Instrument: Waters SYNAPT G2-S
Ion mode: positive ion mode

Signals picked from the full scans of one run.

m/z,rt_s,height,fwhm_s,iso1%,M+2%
510.270,280,6.3e2,13,-,-
494.292,280,4.9e2,15,-,-
947.318,283,1.2e3,11,73,71
710.225,283,1.1e3,77,-,-
1057.336,283,9.8e2,102,-,-
873.287,283,9.7e2,13,-,-
874.291,283,8.9e2,9,-,-
875.298,283,8.6e2,9,53,-
1022.342,283,7.5e2,13,-,-
984.315,283,7.3e2,15,-,-
910.276,285,4.9e2,17,65,-
981.322,289,9.3e2,13,-,-
984.303,289,5.2e2,17,-,-
83.078,293,5.9e2,35,-,-
202.174,293,5.1e2,35,-,-
240.227,293,5.1e2,33,-,-
99.084,302,6.1e2,22,-,-
332.305,302,5.2e2,28,-,-
908.303,304,1.0e3,13,-,-
836.264,309,7.0e2,66,-,-
260.180,311,5.1e2,13,-,-
306.304,313,1.1e3,41,-,-
184.190,315,6.7e2,56,-,-
100.104,317,1.6e3,86,-,-
366.410,317,5.9e2,22,-,-
202.174,319,6.3e2,48,-,-
983.314,324,1.1e3,50,-,-
710.231,324,7.0e2,6,-,-
212.231,326,1.7e3,64,-,-
182.184,328,5.9e4,86,12,-
285.332,328,6.3e2,90,-,-
327.383,330,5.8e2,37,-,-
1056.346,334,5.1e2,15,-,-
333.018,334,4.7e2,11,-,-
83.078,336,6.7e2,43,-,-
875.289,338,4.8e2,20,-,-
179.028,339,8.0e2,63,-,-
910.283,339,5.8e2,61,-,-
504.283,343,6.0e2,28,-,-
333.039,343,4.7e2,19,-,-
1129.361,347,6.9e2,29,53,-
1054.343,347,6.2e2,23,-,-
422.476,347,5.1e2,24,-,-
355.072,347,4.7e2,23,-,-
761.246,351,1.0e3,11,-,-
355.263,355,7.5e3,11,30,-
373.274,355,2.8e3,9,-,-
431.280,355,1.1e3,11,34,-
516.251,355,5.7e2,37,-,-
366.410,355,5.0e2,13,-,-
364.322,360,4.6e2,11,-,-
204.221,364,5.5e2,15,-,-
181.102,373,6.1e2,86,-,-
272.255,375,6.1e2,9,-,-
225.153,377,5.3e2,41,-,-
412.287,379,2.8e4,9,26,-
430.298,379,1.3e4,9,32,-
488.304,379,9.5e3,11,24,-
337.252,379,3.8e3,9,36,-
504.277,379,3.6e3,9,33,-
510.286,379,2.0e3,9,38,-
526.262,379,1.6e3,9,-,-
448.311,379,1.4e3,7,-,-
319.241,379,1.4e3,11,-,-
505.276,379,7.0e2,11,-,-
524.377,381,9.3e2,9,-,-
873.292,384,5.7e2,22,-,-
909.301,384,4.8e2,20,-,-
909.279,390,5.8e2,16,-,-
610.200,392,1.3e3,22,-,-
225.201,392,5.6e2,18,-,-
1056.324,392,5.1e2,18,-,-
318.277,394,6.3e2,31,-,-
285.331,399,5.6e2,97,-,-
516.549,401,7.0e2,108,-,-
113.099,401,5.2e2,11,-,-
240.224,403,8.0e2,30,-,-
261.126,403,7.4e2,84,-,-
199.186,403,6.5e2,51,-,-
772.259,403,4.6e2,20,-,-
909.287,412,1.3e3,21,-,-
983.319,412,9.1e2,20,70,-
183.106,412,8.6e2,28,-,-
550.640,414,6.9e2,26,-,-
920.306,414,4.9e2,34,-,-
837.263,416,4.9e2,54,-,-
89.099,418,7.7e2,51,-,-
197.122,418,5.5e2,43,-,-
982.311,421,2.1e3,69,-,-
686.215,421,1.2e3,22,-,-
1054.336,421,1.1e3,41,-,-
82.990,421,5.7e2,51,-,-
1129.360,421,5.4e2,58,106,-
909.289,423,1.7e3,45,-,-
104.984,423,4.7e2,52,-,-
211.139,427,7.2e2,41,-,-
271.198,427,5.7e2,39,-,-
150.105,427,5.1e2,24,-,-
921.307,429,8.7e2,22,46,-
318.274,429,6.8e2,16,-,-
158.158,431,8.4e2,60,-,-
256.960,434,9.0e2,30,-,-
124.017,434,8.7e2,60,-,-
246.231,434,6.6e2,28,-,-
127.115,434,5.6e2,49,-,-
139.994,436,1.0e3,64,-,-
75.084,436,7.4e2,17,-,-
327.200,436,5.1e2,54,-,-
98.967,438,5.6e3,64,-,-
355.070,438,8.7e2,60,-,-
147.161,438,8.3e2,58,-,-
693.200,440,6.7e2,15,-,-
164.121,440,6.1e2,34,-,-
906.290,442,3.4e3,66,-,-
139.043,442,1.8e3,13,-,-
1055.337,442,1.3e3,62,103,56
121.032,442,1.2e3,15,-,-
910.288,442,1.0e3,33,52,-
225.202,442,7.4e2,35,-,-
70.057,442,5.5e2,26,-,-
833.266,444,4.5e3,60,-,-
907.290,444,3.5e3,62,92,-
170.122,444,3.3e3,13,-,-
981.314,444,2.5e3,62,-,-
983.310,444,1.3e3,53,46,32
836.265,444,8.3e2,64,-,-
339.226,444,8.1e2,26,31,-
353.245,444,4.8e2,19,-,-
832.266,448,4.9e3,64,-,-
111.084,448,3.3e3,13,-,-
281.048,448,6.7e2,41,-,-
766.287,448,5.7e2,24,39,36
186.052,448,4.8e2,51,-,-
129.095,450,2.8e3,11,-,-
195.115,450,7.5e2,37,-,-
520.339,450,5.0e2,45,-,-
835.265,452,2.3e3,66,-,-
980.312,452,2.2e3,66,-,-
1054.339,452,1.2e3,35,-,-
984.305,452,6.8e2,39,-,-
217.099,452,6.6e2,13,-,-
312.227,454,5.5e2,13,-,-
688.219,454,4.8e2,22,-,-
761.241,455,2.0e3,28,38,-
187.138,455,6.2e2,33,-,-
768.269,455,5.6e2,60,-,-
194.111,457,4.6e3,62,-,-
834.265,457,3.2e3,69,-,-
693.195,457,6.9e2,26,41,-
128.111,461,2.4e3,11,-,-
570.607,461,5.9e2,39,-,-
179.028,465,1.1e3,9,-,-
751.253,467,2.9e3,34,43,12
134.110,476,5.0e2,6,-,-
217.098,478,5.4e2,51,-,-
752.258,480,8.3e2,31,-,-
761.233,480,6.3e2,15,-,-
204.117,482,5.3e2,13,-,-
82.990,485,5.9e2,34,-,-
246.225,487,6.0e2,80,-,-
204.220,489,1.2e3,35,-,-
256.960,489,6.3e2,31,-,-
98.967,491,6.6e3,37,-,-
170.158,493,1.8e3,45,-,-
171.142,493,7.0e2,75,-,-
981.325,493,6.5e2,13,-,-
139.995,495,1.1e3,35,-,-
124.017,495,1.1e3,35,-,-
99.084,498,2.7e3,37,-,-
257.229,498,1.4e3,47,-,-
225.202,498,7.6e2,41,-,-
164.121,498,6.7e2,19,-,-
246.229,498,6.3e2,13,-,-
113.099,498,5.2e2,39,-,-
112.104,500,1.1e4,51,12,-
227.218,500,1.0e4,46,18,-
187.185,500,1.5e3,20,-,-
158.158,500,7.4e2,77,-,-
280.247,500,6.6e2,13,-,-
158.989,500,6.0e2,17,-,-
244.128,500,5.0e2,11,-,-
129.131,502,2.0e4,43,9,-
146.158,502,1.2e4,55,9,-
203.217,502,8.3e3,39,-,-
194.111,502,7.4e3,39,-,-
84.073,502,2.6e3,45,-,-
245.229,502,2.5e3,39,-,-
980.316,502,1.7e3,84,-,-
213.201,502,1.3e3,41,-,-
141.131,502,1.1e3,57,-,-
135.036,502,7.4e2,20,-,-
199.186,502,5.5e2,49,-,-
280.243,502,5.3e2,24,-,-
239.218,504,4.5e3,88,-,-
72.073,504,4.1e3,77,-,-
139.043,504,1.7e3,18,-,-
215.217,504,1.6e3,123,-,-
89.100,504,7.7e2,36,-,-
259.278,504,4.9e2,16,-,-
339.227,506,2.1e3,9,24,-
